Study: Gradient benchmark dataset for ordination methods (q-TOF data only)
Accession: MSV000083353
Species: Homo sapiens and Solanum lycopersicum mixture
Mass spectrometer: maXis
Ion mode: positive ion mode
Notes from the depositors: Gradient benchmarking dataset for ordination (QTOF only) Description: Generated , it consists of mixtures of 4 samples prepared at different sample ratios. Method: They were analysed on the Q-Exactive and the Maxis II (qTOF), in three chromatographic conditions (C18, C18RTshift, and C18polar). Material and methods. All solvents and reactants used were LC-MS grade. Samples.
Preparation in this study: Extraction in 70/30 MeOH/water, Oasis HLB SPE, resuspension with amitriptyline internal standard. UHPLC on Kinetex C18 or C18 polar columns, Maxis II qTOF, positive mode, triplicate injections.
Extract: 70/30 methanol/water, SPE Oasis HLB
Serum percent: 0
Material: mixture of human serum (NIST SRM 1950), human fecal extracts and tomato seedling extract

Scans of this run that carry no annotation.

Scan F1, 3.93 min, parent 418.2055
[107.0832, 89]
[121.0972, 69]
[130.0638, 999]
[131.0689, 92]
[157.0997, 64]
[161.1302, 86]
[175.1480, 61]
[201.1635, 107]
[203.1790, 53]
[215.1801, 56]
[229.1322, 377]
[273.1627, 57]
[285.1229, 62]
[289.1537, 551]
[290.1593, 105]
[301.1530, 293]
[302.1551, 60]
[401.3465, 54]

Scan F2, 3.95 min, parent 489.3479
[145.1000, 183]
[159.1157, 147]
[161.1325, 195]
[163.1471, 132]
[173.1324, 142]
[175.1473, 183]
[177.1618, 252]
[187.1465, 266]
[189.1625, 569]
[201.1637, 676]
[202.1658, 135]
[203.1787, 145]
[205.1575, 999]
[206.1614, 243]
[207.1736, 162]
[219.1742, 421]
[407.3311, 468]
[425.3408, 200]

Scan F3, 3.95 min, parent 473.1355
[95.0827, 311]
[119.0863, 423]
[121.0972, 288]
[145.0982, 385]
[159.1173, 438]
[161.1331, 429]
[173.1336, 402]
[175.1456, 651]
[177.1585, 369]
[187.1464, 542]
[189.1636, 558]
[199.1472, 363]
[201.1623, 843]
[205.1572, 999]
[206.1627, 354]
[207.1720, 282]
[215.1788, 448]
[219.1775, 671]

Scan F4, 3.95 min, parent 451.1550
[86.0578, 312]
[173.1305, 139]
[176.0346, 500]
[189.1623, 237]
[201.1620, 196]
[208.0603, 518]
[243.0422, 219]
[244.0518, 211]
[260.0462, 792]
[262.0446, 202]
[270.0324, 182]
[288.0406, 999]
[290.0393, 252]
[316.0714, 181]
[334.0835, 663]
[335.0876, 185]
[336.0830, 177]
[419.1344, 343]

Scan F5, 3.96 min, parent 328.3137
[86.0946, 166]
[103.0520, 135]
[112.0759, 146]
[123.0430, 999]
[129.0686, 145]
[145.0636, 136]
[147.0440, 356]
[149.0588, 357]
[163.0342, 147]
[175.0383, 596]
[184.2144, 142]
[185.0572, 336]
[186.2174, 244]
[188.1640, 478]
[201.0895, 156]
[203.1029, 203]
[217.1181, 130]
[243.0628, 339]

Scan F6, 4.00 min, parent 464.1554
[161.1057, 115]
[201.0795, 135]
[254.1117, 192]
[255.1136, 258]
[256.1246, 320]
[257.1325, 278]
[258.1422, 193]
[268.1248, 158]
[269.1347, 109]
[270.1391, 999]
[271.1443, 256]
[282.1387, 427]
[284.1528, 103]
[296.1550, 513]
[297.1620, 393]
[298.1698, 148]
[386.1885, 298]
[387.1864, 135]

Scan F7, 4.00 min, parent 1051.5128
[115.0354, 78]
[127.0358, 74]
[133.0500, 77]
[145.0463, 283]
[163.0584, 558]
[173.0794, 73]
[259.0812, 100]
[289.2159, 288]
[290.2244, 87]
[295.1034, 297]
[296.1118, 67]
[325.1121, 210]
[415.3206, 933]
[416.3277, 258]
[433.3322, 999]
[434.3390, 243]
[435.3421, 73]
[595.3849, 72]

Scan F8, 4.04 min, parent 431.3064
[109.1030, 101]
[131.0858, 104]
[133.0634, 856]
[145.0995, 115]
[147.1160, 118]
[159.1146, 216]
[161.1319, 109]
[171.1175, 100]
[175.1093, 130]
[183.1168, 99]
[253.1960, 526]
[254.2004, 115]
[255.2089, 167]
[271.2040, 999]
[272.2090, 128]
[289.2153, 314]
[395.2950, 130]
[413.3057, 147]

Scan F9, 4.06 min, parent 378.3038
[95.0595, 145]
[110.0721, 46]
[232.0902, 50]
[240.2745, 30]
[250.0926, 39]
[252.2682, 41]
[305.2399, 35]
[305.2955, 999]
[306.2977, 206]
[317.2910, 53]
[332.3040, 445]
[333.3052, 97]
[334.3184, 100]

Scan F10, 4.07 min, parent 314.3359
[93.0686, 28]
[105.0347, 23]
[105.0686, 32]
[107.0842, 51]
[109.0959, 32]
[141.0640, 31]
[159.1154, 26]
[169.0613, 37]
[174.1855, 141]
[175.1868, 31]
[185.0979, 22]
[186.2207, 171]
[212.1118, 25]
[250.2506, 26]
[253.1483, 22]
[298.2739, 32]
[314.3403, 999]

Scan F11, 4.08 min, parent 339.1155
[115.0534, 57]
[117.0290, 105]
[119.0473, 265]
[131.0831, 60]
[141.0695, 62]
[145.0271, 425]
[146.0291, 56]
[147.0427, 999]
[148.0478, 100]
[149.0595, 124]
[161.0609, 76]
[177.0553, 512]
[195.0541, 59]
[195.0793, 191]
[219.0632, 52]
[223.0742, 277]
[224.0866, 117]
[255.1029, 207]

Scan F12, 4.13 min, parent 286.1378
[115.0528, 199]
[135.0428, 236]
[143.0479, 228]
[159.0436, 47]
[171.0432, 213]
[173.0595, 88]
[201.0539, 999]
[202.0570, 130]

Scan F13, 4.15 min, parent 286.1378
[115.0526, 249]
[135.0428, 290]
[143.0481, 254]
[159.0434, 64]
[171.0430, 227]
[172.0469, 31]
[173.0587, 98]
[201.0539, 999]
[202.0572, 123]

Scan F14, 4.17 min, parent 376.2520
[107.0829, 118]
[109.1011, 122]
[119.0837, 120]
[133.1000, 124]
[147.1147, 147]
[149.1328, 98]
[161.1304, 128]
[187.1490, 105]
[208.1425, 132]
[209.1274, 701]
[215.1782, 100]
[218.1297, 300]
[275.1744, 328]
[292.2025, 827]
[293.1877, 424]
[302.1852, 999]
[303.1890, 222]
[357.2799, 162]

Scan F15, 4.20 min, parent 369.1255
[117.0320, 169]
[136.0487, 85]
[137.0570, 60]
[145.0273, 795]
[146.0313, 84]
[149.0577, 97]
[151.0735, 75]
[161.0593, 147]
[175.0732, 37]
[177.0535, 999]
[178.0565, 77]
[219.0659, 45]
[221.0592, 66]
[225.0898, 111]
[253.0847, 196]
[254.0901, 59]
[285.1125, 148]
[286.1192, 37]

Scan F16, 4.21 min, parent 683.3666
[138.0582, 38]
[147.1141, 43]
[151.1526, 44]
[215.1358, 40]
[215.1618, 38]
[227.1538, 42]
[243.0874, 116]
[315.1782, 65]
[357.2746, 72]
[376.2634, 86]
[377.1395, 93]
[378.1565, 76]
[398.2399, 999]
[399.2480, 271]
[400.2383, 67]
[431.2428, 37]
[563.2700, 86]
[597.2350, 41]

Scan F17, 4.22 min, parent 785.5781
[135.1159, 55]
[147.1150, 45]
[161.1314, 53]
[215.1783, 36]
[221.1543, 48]
[223.1667, 35]
[247.1677, 33]
[261.1814, 52]
[321.2606, 34]
[339.2649, 196]
[340.2697, 47]
[357.2779, 999]
[358.2811, 290]
[375.2893, 65]
[376.2899, 33]
[391.1150, 60]
[398.2436, 46]
[415.2841, 32]

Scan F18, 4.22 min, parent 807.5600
[145.0252, 36]
[155.0704, 40]
[165.1267, 34]
[180.1030, 32]
[285.1122, 33]
[367.2267, 32]
[411.2535, 116]
[412.2550, 55]
[413.2630, 31]
[415.2176, 68]
[415.2799, 999]
[416.2851, 283]
[417.2832, 40]
[807.5615, 49]

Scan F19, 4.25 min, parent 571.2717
[135.0419, 65]
[201.0535, 581]
[202.0572, 82]
[286.1432, 999]
[287.1446, 181]

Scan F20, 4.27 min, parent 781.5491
[145.1004, 33]
[215.1794, 32]
[309.2572, 573]
[310.2596, 137]
[319.2414, 38]
[327.2659, 30]
[337.2532, 215]
[338.2550, 48]
[355.2625, 944]
[356.2662, 238]
[373.2727, 999]
[374.2765, 267]
[375.2809, 35]
[391.2828, 368]
[392.2855, 87]
[393.2610, 43]

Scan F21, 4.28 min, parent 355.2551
[107.0847, 109]
[119.0840, 127]
[133.1004, 175]
[145.1000, 999]
[147.1145, 178]
[149.1318, 346]
[159.1147, 117]
[161.1307, 164]
[173.1301, 154]
[185.1336, 110]
[199.1481, 465]
[201.1625, 167]
[213.1636, 287]
[215.1781, 178]
[227.1812, 182]
[309.2566, 870]
[310.2597, 227]
[337.2548, 125]

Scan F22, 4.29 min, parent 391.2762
[133.0993, 127]
[145.0999, 658]
[147.1160, 184]
[149.1315, 213]
[159.1155, 160]
[161.1314, 132]
[187.1470, 101]
[199.1472, 340]
[201.1631, 250]
[213.1632, 240]
[215.1785, 274]
[227.1788, 147]
[245.1532, 105]
[309.2569, 999]
[310.2602, 222]
[319.2413, 101]
[337.2518, 211]
[355.2621, 430]

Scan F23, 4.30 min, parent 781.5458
[145.1026, 40]
[215.1786, 46]
[245.1561, 37]
[309.2570, 716]
[310.2609, 176]
[319.2418, 50]
[327.2677, 32]
[337.2524, 260]
[338.2554, 73]
[355.2625, 999]
[356.2658, 290]
[373.2731, 963]
[374.2765, 242]
[391.2838, 290]
[392.2872, 81]

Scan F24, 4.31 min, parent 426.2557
[95.0868, 65]
[109.1000, 69]
[123.1117, 93]
[128.1030, 61]
[147.1146, 59]
[149.0957, 454]
[149.1306, 60]
[187.1433, 66]
[189.1293, 127]
[203.1494, 64]
[211.2053, 64]
[229.2150, 231]
[254.2466, 142]
[255.2519, 78]
[261.1446, 59]
[285.2411, 999]
[286.2432, 182]
[287.2491, 102]

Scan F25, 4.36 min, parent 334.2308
[86.0943, 334]
[95.0850, 38]
[107.0466, 33]
[112.0750, 160]
[123.0425, 999]
[124.0442, 82]
[137.0601, 31]
[140.1087, 52]
[147.0771, 50]
[149.0599, 57]
[154.1205, 59]
[157.0997, 30]
[163.0808, 45]
[224.1995, 116]

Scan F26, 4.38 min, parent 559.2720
[112.0743, 225]
[161.1314, 230]
[192.1014, 517]
[201.0555, 409]
[213.0530, 337]
[243.0643, 270]
[273.2194, 440]
[298.1440, 648]
[299.1481, 199]
[324.1585, 284]
[326.1389, 768]
[333.1143, 302]
[361.1070, 500]
[383.2927, 260]
[446.1915, 247]
[474.1898, 999]
[475.1956, 256]
[500.3725, 465]

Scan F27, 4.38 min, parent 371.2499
[119.0836, 122]
[133.0982, 126]
[145.0998, 642]
[147.1150, 999]
[157.1017, 170]
[159.1154, 204]
[161.1302, 155]
[177.0525, 177]
[185.1310, 122]
[197.1349, 175]
[199.1455, 370]
[211.1476, 223]
[213.1638, 384]
[215.1757, 152]
[307.2396, 181]
[325.2547, 409]
[326.2569, 158]
[353.2431, 150]

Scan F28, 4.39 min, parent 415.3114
[109.0991, 107]
[121.1007, 206]
[137.0594, 118]
[145.0997, 113]
[147.1114, 111]
[159.1159, 175]
[181.1195, 159]
[197.1339, 237]
[213.1602, 139]
[215.1787, 999]
[216.1841, 171]
[225.1661, 109]
[233.1934, 134]
[255.2102, 118]
[269.1853, 109]
[271.2043, 181]
[395.2914, 139]
[413.2635, 460]

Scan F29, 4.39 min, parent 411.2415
[107.0864, 313]
[131.0858, 399]
[135.0829, 203]
[155.0856, 477]
[159.1177, 194]
[167.0939, 813]
[168.1014, 180]
[180.1013, 283]
[183.1161, 182]
[191.1114, 250]
[197.1299, 483]
[199.1450, 191]
[208.1406, 168]
[211.1471, 209]
[269.1871, 266]
[318.2800, 999]
[355.2647, 183]
[395.2953, 628]

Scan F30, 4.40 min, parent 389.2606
[105.0683, 143]
[133.0988, 134]
[145.1004, 509]
[147.1154, 999]
[157.0997, 183]
[159.1160, 134]
[161.1321, 248]
[185.1313, 147]
[197.1317, 212]
[199.1480, 347]
[201.1636, 130]
[211.1477, 216]
[213.1634, 410]
[307.2428, 261]
[325.2527, 830]
[326.2559, 155]
[335.2351, 204]
[353.2462, 213]
